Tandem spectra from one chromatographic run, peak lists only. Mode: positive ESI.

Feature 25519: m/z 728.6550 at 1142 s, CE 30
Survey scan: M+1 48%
strong (>30%): 80.955 88.112 95.085 110.924 152.907 172.927 198.033 259.090 288.725 423.349 424.351 445.333 446.332 604.540 626.526

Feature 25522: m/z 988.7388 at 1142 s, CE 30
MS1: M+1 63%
strong (>30%): 160.564 169.721 391.670 515.224

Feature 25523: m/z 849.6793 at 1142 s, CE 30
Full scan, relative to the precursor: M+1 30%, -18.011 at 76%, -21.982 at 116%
strong (>30%): 93.070 95.086 109.101 119.086 121.101 133.101 134.007 184.074 311.781 355.702 486.731

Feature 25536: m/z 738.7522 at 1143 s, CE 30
strong (>30%): 88.112 102.128 112.191 149.646 555.890

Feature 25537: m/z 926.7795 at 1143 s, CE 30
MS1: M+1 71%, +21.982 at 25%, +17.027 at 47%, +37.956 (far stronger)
strong (>30%): 109.101 121.101 123.117 561.484 589.519

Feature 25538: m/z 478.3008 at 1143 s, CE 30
strong (>30%): 88.112

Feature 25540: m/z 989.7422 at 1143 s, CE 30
strong (>30%): 185.243 284.662 488.717 806.318

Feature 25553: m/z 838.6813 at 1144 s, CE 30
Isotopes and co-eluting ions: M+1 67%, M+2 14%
strong (>30%): 101.248 132.293 186.136 297.667 523.472

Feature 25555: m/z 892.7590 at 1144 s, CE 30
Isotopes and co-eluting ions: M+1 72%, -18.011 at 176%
strong (>30%): 95.085 97.101 98.967 107.086 109.102 149.132 184.073 261.221 265.224 277.215 293.210 490.142 559.468 563.501 573.484 575.492

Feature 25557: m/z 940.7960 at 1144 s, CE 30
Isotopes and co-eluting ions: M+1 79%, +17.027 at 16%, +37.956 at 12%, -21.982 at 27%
strong (>30%): 107.086 109.101 114.924 121.101 123.116 133.101 601.520 623.498 625.524 652.023

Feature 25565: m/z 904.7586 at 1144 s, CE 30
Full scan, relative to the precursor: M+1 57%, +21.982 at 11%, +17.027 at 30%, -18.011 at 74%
strong (>30%): 95.086 97.100 107.085 109.101 121.101 149.132 158.810 161.133 173.132 184.074 277.216 575.504 585.482 601.507

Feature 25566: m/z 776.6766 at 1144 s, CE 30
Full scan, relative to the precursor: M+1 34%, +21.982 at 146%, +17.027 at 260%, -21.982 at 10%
strong (>30%): 133.085 184.073 465.737 499.532 523.867 583.952 776.685

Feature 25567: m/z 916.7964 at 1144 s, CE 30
strong (>30%): 97.065 107.086 109.101 125.096 156.860 275.200 423.315 589.519 874.361

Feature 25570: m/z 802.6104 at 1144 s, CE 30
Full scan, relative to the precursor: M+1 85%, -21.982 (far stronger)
strong (>30%): 802.611
medium (5-30%): 184.074
weak (<5%): 95.032 113.115 344.921

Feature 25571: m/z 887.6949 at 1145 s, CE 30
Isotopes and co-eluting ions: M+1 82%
strong (>30%): 93.070 95.086 105.070 107.085 109.101 117.070 119.085 121.101 131.086 133.101 147.117 159.116 161.132 173.133 184.074 201.164 359.257 576.493 583.212
medium (5-30%): 145.101 197.130 317.268 568.451

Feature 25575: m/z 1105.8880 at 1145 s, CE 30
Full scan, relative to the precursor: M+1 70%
strong (>30%): 250.932 575.713 611.513 996.136

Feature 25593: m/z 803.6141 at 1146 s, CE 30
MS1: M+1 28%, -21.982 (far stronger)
strong (>30%): 803.613
medium (5-30%): 138.607 145.250 152.497 184.074

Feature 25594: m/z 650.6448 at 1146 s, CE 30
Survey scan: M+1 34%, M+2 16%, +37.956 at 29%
strong (>30%): 250.253 650.649
medium (5-30%): 83.968 88.112 109.101 252.269 268.263 421.181 535.875

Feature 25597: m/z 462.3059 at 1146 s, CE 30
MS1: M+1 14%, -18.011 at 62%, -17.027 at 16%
strong (>30%): 88.112
medium (5-30%): 64.090 97.065 102.128

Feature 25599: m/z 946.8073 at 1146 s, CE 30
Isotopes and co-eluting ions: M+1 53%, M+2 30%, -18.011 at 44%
strong (>30%): 102.128 109.101 135.116 147.116 149.008 197.765 424.036

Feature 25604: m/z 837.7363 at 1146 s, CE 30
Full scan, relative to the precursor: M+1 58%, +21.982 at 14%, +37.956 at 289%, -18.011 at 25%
strong (>30%): 93.070 95.085 107.086 109.102 137.133 146.825 184.073 243.210 291.042 518.433 524.469 576.505 578.486 706.637

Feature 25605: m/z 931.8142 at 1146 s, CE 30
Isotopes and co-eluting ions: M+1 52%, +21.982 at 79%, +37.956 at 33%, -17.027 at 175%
strong (>30%): 102.128 109.101 121.101 135.117 147.117 163.148 461.997 585.480 601.520

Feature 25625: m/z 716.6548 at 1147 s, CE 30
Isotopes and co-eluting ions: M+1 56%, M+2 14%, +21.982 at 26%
strong (>30%): 89.059 133.086 212.093 356.675 632.999
medium (5-30%): 164.034 296.967

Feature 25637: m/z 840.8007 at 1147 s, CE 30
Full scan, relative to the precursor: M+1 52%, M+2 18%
strong (>30%): 88.112
medium (5-30%): 109.101 181.106 184.073

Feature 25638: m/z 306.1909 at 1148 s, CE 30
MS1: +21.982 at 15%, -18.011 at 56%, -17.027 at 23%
strong (>30%): 68.833 71.263 85.485 91.348 118.239 140.772 163.533

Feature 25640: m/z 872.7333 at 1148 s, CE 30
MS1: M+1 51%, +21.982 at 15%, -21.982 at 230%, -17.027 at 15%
strong (>30%): 184.073
medium (5-30%): 135.116 153.066 410.734 711.702 872.723

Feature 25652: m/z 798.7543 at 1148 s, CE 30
strong (>30%): 91.054 93.070 95.085 105.070 107.086 119.086 121.101 123.117 133.101 135.117 145.100 147.118 159.118 161.132 173.133 175.148 184.073 479.411 505.424 525.652
medium (5-30%): 109.101 166.055 473.905

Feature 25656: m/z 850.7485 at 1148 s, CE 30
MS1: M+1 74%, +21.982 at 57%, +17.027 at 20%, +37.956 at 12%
strong (>30%): 95.085 109.101 121.101 167.159 184.073 533.458 535.465 545.461 575.501 589.518 591.514 607.640 806.707

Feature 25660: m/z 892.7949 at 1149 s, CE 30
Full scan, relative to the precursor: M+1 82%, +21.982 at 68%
strong (>30%): 95.085 109.101 121.101 135.117 344.201 563.502 589.501

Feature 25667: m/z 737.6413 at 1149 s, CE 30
strong (>30%): 88.112
medium (5-30%): 81.605 89.115 126.091
weak (<5%): 94.831

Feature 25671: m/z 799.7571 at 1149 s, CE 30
strong (>30%): 95.085 107.086 121.101 184.074
medium (5-30%): 111.117 116.077 119.085 135.116

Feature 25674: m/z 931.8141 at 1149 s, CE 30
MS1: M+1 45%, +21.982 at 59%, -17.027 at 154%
strong (>30%): 102.128 293.211 294.215 395.756

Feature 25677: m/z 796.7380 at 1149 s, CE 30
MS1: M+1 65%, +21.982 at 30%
strong (>30%): 109.101 184.074 197.081 279.065 330.278

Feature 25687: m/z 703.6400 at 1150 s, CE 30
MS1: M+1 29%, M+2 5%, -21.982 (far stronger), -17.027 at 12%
strong (>30%): 703.640
weak (<5%): 88.112 89.060 110.114 125.091 133.085 137.133 173.144 356.857

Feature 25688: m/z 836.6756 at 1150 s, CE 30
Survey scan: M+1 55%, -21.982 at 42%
strong (>30%): 93.070 95.086 109.101 117.071 121.101 131.085 135.117 163.149 173.132 184.074 201.164 257.210 517.426 549.487 571.477 577.505 603.531
medium (5-30%): 133.101 143.085 159.117 426.701

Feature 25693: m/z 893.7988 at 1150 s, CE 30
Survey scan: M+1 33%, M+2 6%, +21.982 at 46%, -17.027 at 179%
strong (>30%): 95.085 109.101 111.117 121.101 232.885 320.773 432.804 563.501 577.499 724.464

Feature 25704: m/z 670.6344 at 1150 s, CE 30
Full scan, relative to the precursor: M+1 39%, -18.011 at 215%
strong (>30%): 79.594 85.556 91.602 418.740 435.971

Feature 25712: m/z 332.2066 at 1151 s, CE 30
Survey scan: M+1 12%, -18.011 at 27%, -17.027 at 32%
strong (>30%): 69.367 81.415 88.112 88.409 162.590

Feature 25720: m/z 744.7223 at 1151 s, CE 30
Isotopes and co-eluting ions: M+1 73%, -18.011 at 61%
strong (>30%): 88.112
medium (5-30%): 119.080 482.758
weak (<5%): 338.087

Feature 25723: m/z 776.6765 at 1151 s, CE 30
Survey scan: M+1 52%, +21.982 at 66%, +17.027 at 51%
strong (>30%): 89.060 111.116 127.078 128.982 149.960 184.074 477.383 720.669

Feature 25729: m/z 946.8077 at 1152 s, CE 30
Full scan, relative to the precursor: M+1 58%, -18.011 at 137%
strong (>30%): 109.101 114.115 135.117

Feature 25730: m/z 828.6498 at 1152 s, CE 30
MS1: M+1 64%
strong (>30%): 95.085 109.102 184.074

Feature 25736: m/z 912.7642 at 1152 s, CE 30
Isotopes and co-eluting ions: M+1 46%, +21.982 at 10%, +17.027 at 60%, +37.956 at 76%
strong (>30%): 121.101 131.085 133.101 135.116 159.116 179.141 184.072 185.133 409.756 650.726 811.674

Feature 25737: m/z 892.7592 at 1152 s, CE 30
strong (>30%): 95.085 97.065 109.101 121.101 135.116 276.268 285.221 293.211 517.616 563.504

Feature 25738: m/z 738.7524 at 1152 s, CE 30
strong (>30%): 88.112
medium (5-30%): 103.022 562.621

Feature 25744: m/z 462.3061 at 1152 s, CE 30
strong (>30%): 59.060 88.112 102.128 417.316

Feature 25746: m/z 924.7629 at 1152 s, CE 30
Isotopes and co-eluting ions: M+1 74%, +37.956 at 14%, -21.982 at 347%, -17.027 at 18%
strong (>30%): 184.074 325.271 587.503
medium (5-30%): 135.116 150.137 157.101 245.858 567.870

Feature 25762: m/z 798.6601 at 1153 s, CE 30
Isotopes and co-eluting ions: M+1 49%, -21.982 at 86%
strong (>30%): 91.054 95.085 109.101 121.102 123.116 149.132 184.074 229.005 283.228 438.035 479.409 505.425 798.649

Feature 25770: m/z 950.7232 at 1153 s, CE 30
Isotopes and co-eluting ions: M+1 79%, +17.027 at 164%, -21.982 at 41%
strong (>30%): 105.070 145.102 146.913 184.074 201.164 213.253 473.967 631.471 823.045

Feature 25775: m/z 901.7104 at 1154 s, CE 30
strong (>30%): 95.085 97.101 107.085 109.101 119.085 121.101 123.117 131.086 145.100 173.132 184.074 201.166 268.248 325.278 585.493 588.509 599.501
medium (5-30%): 117.069 163.114

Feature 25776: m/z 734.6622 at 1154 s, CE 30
strong (>30%): 734.664
medium (5-30%): 81.070 83.085 95.085 97.065 121.101 135.117 184.074 191.180 297.242 325.273 372.064 449.362 491.411 505.423
weak (<5%): 97.100 104.078 109.101

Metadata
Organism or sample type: Caenorhabditis elegans
Instrument: Thermo Orbitrap ID-X Tribrid
Study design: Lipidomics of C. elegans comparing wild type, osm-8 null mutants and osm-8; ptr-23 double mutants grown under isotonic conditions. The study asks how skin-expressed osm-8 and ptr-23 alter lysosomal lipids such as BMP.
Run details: time: day 1 adult; genotype: wild type; medium: NGM plates with OP50, 51 mM NaCl; material: whole worms (day 1 adults); method: positive mode lipidomics, C18
Project: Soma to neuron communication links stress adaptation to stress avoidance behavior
